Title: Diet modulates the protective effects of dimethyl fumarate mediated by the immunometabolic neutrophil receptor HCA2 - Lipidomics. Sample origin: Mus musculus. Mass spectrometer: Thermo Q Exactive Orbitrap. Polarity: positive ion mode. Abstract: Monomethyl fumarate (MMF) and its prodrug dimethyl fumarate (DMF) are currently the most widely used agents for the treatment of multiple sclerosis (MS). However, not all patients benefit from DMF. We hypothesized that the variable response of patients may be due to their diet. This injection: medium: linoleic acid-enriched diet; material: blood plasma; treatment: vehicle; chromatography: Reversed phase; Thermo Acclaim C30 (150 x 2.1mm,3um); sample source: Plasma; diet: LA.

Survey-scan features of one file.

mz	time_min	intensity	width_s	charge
1637.459	20.47	1.7e6	14	1
623.502	20.47	1.5e6	19	-
1798.486	20.47	1.2e6	11	-
1611.443	20.47	1.2e6	11	-
1081.687	20.47	1.0e6	11	-
535.507	20.47	9.3e5	11	-
840.818	20.47	9.0e5	11	-
599.503	20.51	1.3e7	19	1
865.726	20.51	1.1e7	11	1
1732.459	20.51	1.1e7	16	1
787.678	20.51	8.7e6	14	1
855.744	20.51	8.4e6	16	1
563.503	20.51	7.4e6	14	1
1727.502	20.51	7.2e6	22	1
1668.428	20.51	5.3e6	11	1
1694.444	20.51	4.8e6	11	1
537.488	20.51	4.4e6	14	1
1720.458	20.51	4.3e6	11	1
561.487	20.51	4.2e6	11	1
509.456	20.51	4.2e6	14	1
893.701	20.51	3.8e6	14	-
1716.508	20.51	3.4e6	14	-
1689.490	20.51	3.1e6	11	1
591.534	20.51	2.5e6	14	-
752.712	20.51	2.2e6	11	1
914.792	20.51	2.1e6	11	1
1835.507	20.51	1.8e6	11	-
1050.928	20.51	1.4e6	11	-
1758.473	20.55	1.1e7	14	1
964.854	20.55	1.0e7	11	1
1077.930	20.55	9.9e6	16	1
1753.520	20.55	7.1e6	11	1
938.842	20.55	6.4e6	11	1
1000.832	20.55	6.4e6	14	1
565.519	20.55	4.2e6	11	-
919.714	20.55	4.1e6	11	-
1746.473	20.55	3.1e6	11	-
941.756	20.55	2.7e6	8	1
940.809	20.55	2.1e6	14	-
1830.557	20.55	1.2e6	11	-
1811.510	20.60	1.1e7	8	1
1786.500	20.60	1.0e7	14	-
1806.555	20.60	8.0e6	8	-
625.519	20.60	7.8e6	14	1
1051.914	20.60	6.2e6	25	1
962.815	20.60	2.2e6	19	-
1735.474	20.65	9.8e6	8	-
922.713	20.65	3.1e6	19	-
1703.504	20.69	7.8e6	14	1
631.566	20.69	3.7e6	11	-
1717.515	20.69	3.7e6	25	1
869.699	20.69	3.4e6	16	-
892.797	20.69	2.4e6	17	-
1607.416	20.74	1.1e7	8	-
805.729	20.74	4.1e6	11	-
1613.458	20.74	3.8e6	11	-
1833.574	20.74	2.4e6	22	1
1781.548	20.79	1.1e7	22	1
875.878	20.79	8.9e6	14	-
1787.508	20.79	7.6e6	16	-
874.672	20.79	5.9e6	11	1
1807.566	20.79	5.3e6	22	1
651.534	20.79	5.2e6	16	1
882.755	20.79	5.1e6	27	-
1813.526	20.79	4.1e6	11	-
895.716	20.79	3.4e6	22	-
982.789	20.83	2.5e6	16	-
1002.849	20.87	1.1e7	11	1
1719.536	20.87	1.1e7	11	-
1694.525	20.87	9.3e6	11	-
693.559	20.87	2.9e6	11	-
655.565	20.87	1.8e6	11	-
1745.551	20.92	1.2e7	14	-
909.792	20.92	1.2e7	8	-
893.757	20.92	1.2e7	11	1
1772.573	20.92	1.1e7	11	-
992.886	20.92	9.2e6	11	1
1752.516	20.92	8.4e6	11	-
1840.551	20.92	7.7e6	11	-
537.487	20.92	7.0e6	11	-
974.746	20.92	2.7e6	11	-
780.745	20.97	9.1e6	11	-
815.711	20.97	3.8e6	11	-
1065.933	20.97	2.7e6	11	-
940.832	21.01	1.3e7	18	1
885.790	21.01	1.1e7	18	-
537.524	21.01	1.0e7	13	-
1578.340	21.01	8.1e6	11	1
1818.561	21.01	4.6e6	21	-
903.746	21.06	8.1e6	19	-
937.872	21.06	6.7e6	13	-
902.910	21.10	1.2e7	11	1
603.484	21.10	4.9e6	13	-
1004.864	21.10	3.4e6	13	1
897.732	21.10	2.8e6	13	-
907.833	21.10	2.7e6	10	-
1207.111	21.10	2.5e6	10	-
914.888	21.10	2.3e6	19	-
339.289	21.10	1.8e6	33	-
829.726	21.14	1.3e7	16	1
523.472	21.14	1.2e7	10	-
669.558	21.14	9.9e6	8	-
1813.609	21.14	4.6e6	16	-
944.844	21.14	4.1e6	13	-
367.335	21.14	3.5e6	18	-
633.580	21.14	2.3e6	10	-
1529.331	21.18	1.2e7	10	1
655.566	21.18	7.2e6	11	-
1497.356	21.18	6.5e6	10	1
1576.403	21.18	5.7e6	16	-
1079.946	21.18	4.8e6	29	-
911.803	21.18	4.6e6	29	-
591.535	21.23	1.2e7	13	1
959.802	21.23	8.7e6	27	1
617.549	21.23	5.3e6	11	-
919.836	21.23	5.2e6	13	-
305.247	21.23	3.6e6	8	-
895.773	21.27	1.1e7	11	1
1347.181	21.27	1.0e7	11	-
2040.734	21.27	7.9e6	11	1
563.540	21.27	7.1e6	11	-
257.226	21.27	5.5e6	11	-
565.519	21.27	5.1e6	11	1
341.047	21.27	4.8e6	11	-
869.759	21.27	4.4e6	11	-
341.298	21.27	2.2e6	11	-
509.493	21.32	8.6e6	8	-
942.848	21.32	8.6e6	16	1
834.792	21.32	4.0e6	14	-
1006.881	21.32	4.0e6	14	1
968.865	21.32	2.4e6	11	1
652.602	21.32	2.3e6	17	-
619.563	21.32	1.2e6	22	-
1556.356	21.37	1.0e7	8	-
945.862	21.37	7.5e6	14	1
961.817	21.41	7.8e6	14	1
704.634	21.41	6.8e6	11	-
1287.172	21.41	4.3e6	14	1
1328.204	21.46	5.8e6	14	-
944.861	21.46	4.5e6	25	-
1275.170	21.46	4.4e6	8	-
1048.946	21.46	3.5e6	14	-
1008.893	21.46	2.1e6	19	-
369.375	21.50	1.3e7	17	1
1943.723	21.50	9.7e6	17	1
2509.309	21.50	5.2e6	11	1
328.796	21.50	3.2e6	11	-
674.582	21.50	3.1e6	11	-
738.699	21.50	2.6e6	11	-
327.304	21.50	2.1e6	22	-
386.377	21.50	1.5e6	19	-
287.273	21.55	1.3e7	14	1
919.850	21.55	8.9e6	22	-
273.257	21.55	8.3e6	14	-
257.226	21.55	6.8e6	17	1
259.242	21.55	6.6e6	17	1
313.288	21.55	6.3e6	17	1
1865.674	21.55	3.9e6	14	-
285.257	21.55	3.7e6	19	-
1242.114	21.55	3.1e6	14	1
299.273	21.55	3.0e6	19	-
261.257	21.55	1.9e6	28	-
301.288	21.55	1.9e6	17	-
2015.816	21.60	1.0e7	8	1
893.836	21.60	9.5e6	17	-
563.539	21.60	6.2e6	11	-
1968.739	21.60	5.6e6	14	1
592.574	21.60	4.7e6	20	-
752.748	21.60	3.3e6	14	-
923.802	21.60	1.9e6	19	-
866.817	21.64	1.2e7	14	1
593.587	21.64	1.1e7	11	-
1926.773	21.64	7.2e6	11	1
841.761	21.64	5.7e6	11	1
2021.775	21.64	5.5e6	11	-
862.822	21.64	5.4e6	14	1
1900.759	21.64	5.3e6	11	1
1951.784	21.64	5.1e6	17	1
963.835	21.64	5.1e6	11	1
383.367	21.64	5.0e6	14	-
1994.748	21.64	4.9e6	11	1
1945.736	21.64	4.8e6	17	-
495.440	21.64	4.0e6	14	-
654.618	21.69	1.2e7	11	1
815.745	21.69	1.0e7	11	1
1355.233	21.69	6.7e6	11	-
633.582	21.69	6.6e6	11	1
1979.808	21.69	4.8e6	11	-
1297.158	21.69	4.5e6	22	-
984.895	21.69	4.3e6	14	-
1005.936	21.69	3.4e6	11	-
888.839	21.69	1.3e6	11	-
794.723	21.69	7.1e5	40	-
885.788	21.74	1.0e7	11	-
607.565	21.74	7.5e6	14	-
397.382	21.74	6.7e6	11	-
1311.175	21.74	3.0e6	14	-
1920.728	21.74	2.9e6	19	-
972.895	21.74	2.5e6	14	1
920.864	21.78	8.8e6	14	1
